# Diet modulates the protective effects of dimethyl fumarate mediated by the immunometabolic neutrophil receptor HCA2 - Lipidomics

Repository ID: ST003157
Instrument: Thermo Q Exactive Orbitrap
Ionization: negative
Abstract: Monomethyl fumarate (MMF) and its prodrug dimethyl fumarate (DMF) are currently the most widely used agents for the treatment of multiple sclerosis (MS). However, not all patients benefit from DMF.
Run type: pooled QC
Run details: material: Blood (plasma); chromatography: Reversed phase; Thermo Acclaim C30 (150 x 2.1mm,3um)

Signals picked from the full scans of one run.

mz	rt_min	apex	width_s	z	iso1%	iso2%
1068.7978	21.75	6.2e4	14	-	-	-
772.8054	21.75	6.0e4	14	-	-	-
905.0654	21.75	6.0e4	14	-	-	-
956.8708	21.75	6.0e4	14	-	-	-
852.8178	21.75	5.8e4	14	-	-	-
568.8410	21.75	5.5e4	14	-	-	-
768.9006	21.75	5.5e4	14	-	-	-
687.8927	21.75	5.4e4	14	-	-	-
920.8040	21.75	5.4e4	16	-	-	-
945.8268	21.75	5.3e4	14	1	66	-
1146.8143	21.75	5.2e4	14	-	-	-
877.8398	21.75	5.1e4	16	1	63	-
973.0524	21.75	5.1e4	14	-	-	-
700.9128	21.75	5.1e4	14	-	-	-
712.8909	21.75	5.0e4	14	-	-	-
840.7931	21.75	4.8e4	19	-	-	-
891.8568	21.75	4.6e4	11	-	-	-
970.8255	21.75	4.6e4	14	-	-	-
902.8382	21.75	4.5e4	14	-	-	-
730.8590	21.75	4.2e4	14	-	-	-
1122.7688	21.75	4.1e4	14	-	-	-
848.8660	21.75	4.1e4	14	-	-	-
908.7809	21.75	4.0e4	14	-	-	-
706.8145	21.75	4.0e4	14	-	-	-
551.9172	21.75	3.9e4	14	-	-	-
1024.8579	21.75	3.8e4	14	-	-	-
836.8884	21.75	3.8e4	16	-	-	-
731.8355	21.75	3.8e4	11	-	-	-
758.8700	21.75	3.8e4	14	-	-	-
904.8782	21.75	3.7e4	19	-	-	-
1200.7872	21.75	3.7e4	14	-	-	-
799.8237	21.75	3.7e4	16	-	-	-
866.8360	21.75	3.6e4	14	-	-	-
496.9499	21.75	3.6e4	16	-	-	-
1214.8056	21.75	3.5e4	11	-	-	-
892.8100	21.75	3.4e4	11	-	-	-
798.8476	21.75	3.4e4	14	-	-	-
644.9028	21.75	3.3e4	19	-	-	-
827.0491	21.75	3.3e4	19	-	-	-
824.8209	21.75	3.3e4	14	-	-	-
826.8583	21.75	3.2e4	14	-	-	-
762.8530	21.75	3.2e4	16	-	-	-
918.8906	21.75	3.1e4	16	-	-	-
988.7919	21.75	3.1e4	16	-	-	-
560.9042	21.75	3.0e4	16	-	-	-
783.1047	21.75	3.0e4	19	-	-	-
690.8844	21.75	3.0e4	14	-	-	-
910.7761	21.75	2.9e4	16	-	-	-
527.8725	21.75	2.9e4	19	-	-	-
705.7142	21.93	4.0e4	55	1	49	-
821.4994	21.93	3.7e4	156	1	50	-
733.7455	21.93	3.0e4	62	-	-	-
459.3278	21.98	6.9e4	354	-	-	-
714.8458	22.02	3.3e5	261	1	11	35
646.8582	22.02	3.2e5	267	-	-	-
510.8823	22.02	2.0e5	231	1	12	32
605.8896	22.02	1.5e5	257	-	-	-
728.8613	22.02	1.4e5	267	-	-	-
660.8739	22.02	1.3e5	263	-	-	-
673.8771	22.02	1.3e5	494	-	-	-
592.8861	22.02	1.2e5	210	-	-	-
648.8556	22.02	1.2e5	204	-	-	-
741.8650	22.02	1.2e5	442	1	28	-
537.9015	22.02	1.1e5	289	-	-	-
698.8745	22.02	1.0e5	137	1	21	-
837.0778	22.02	9.9e4	253	-	-	-
766.8611	22.02	8.3e4	172	-	-	-
905.0658	22.02	8.1e4	267	-	-	-
704.8182	22.02	7.6e4	30	-	-	-
769.0900	22.02	7.5e4	368	-	-	-
636.8305	22.02	7.5e4	28	-	-	-
603.9181	22.02	6.6e4	255	-	-	-
834.8493	22.02	6.6e4	180	-	-	-
700.9134	22.02	6.4e4	197	-	-	-
848.8664	22.02	6.4e4	35	-	-	-
632.9258	22.02	6.3e4	233	-	-	-
772.8067	22.02	5.7e4	69	-	-	-
663.8493	22.02	5.5e4	19	-	-	-
564.9378	22.02	5.4e4	193	-	-	-
442.8951	22.02	5.0e4	74	-	-	-
730.8590	22.02	5.0e4	227	-	-	-
619.9052	22.02	4.8e4	274	-	-	-
712.8912	22.02	4.6e4	163	-	-	-
595.8613	22.02	4.5e4	53	-	-	-
662.8718	22.02	4.5e4	44	-	-	-
934.8253	22.02	4.3e4	44	-	-	-
568.8419	22.02	4.3e4	46	-	-	-
551.9175	22.02	4.3e4	157	-	-	-
878.8513	22.02	3.9e4	200	-	-	-
500.8541	22.02	3.8e4	35	-	-	-
594.8835	22.02	3.5e4	76	-	-	-
783.1059	22.02	3.0e4	271	-	-	-
330.9641	22.02	3.0e4	32	-	-	-
453.9269	22.02	3.0e4	18	-	-	-
782.8334	22.07	2.4e5	414	-	-	-
850.8211	22.07	1.8e5	249	1	18	39
918.8088	22.07	1.5e5	287	-	-	-
986.7955	22.07	1.4e5	271	1	23	36
796.8491	22.07	1.2e5	272	-	-	-
864.8370	22.07	1.1e5	274	-	-	-
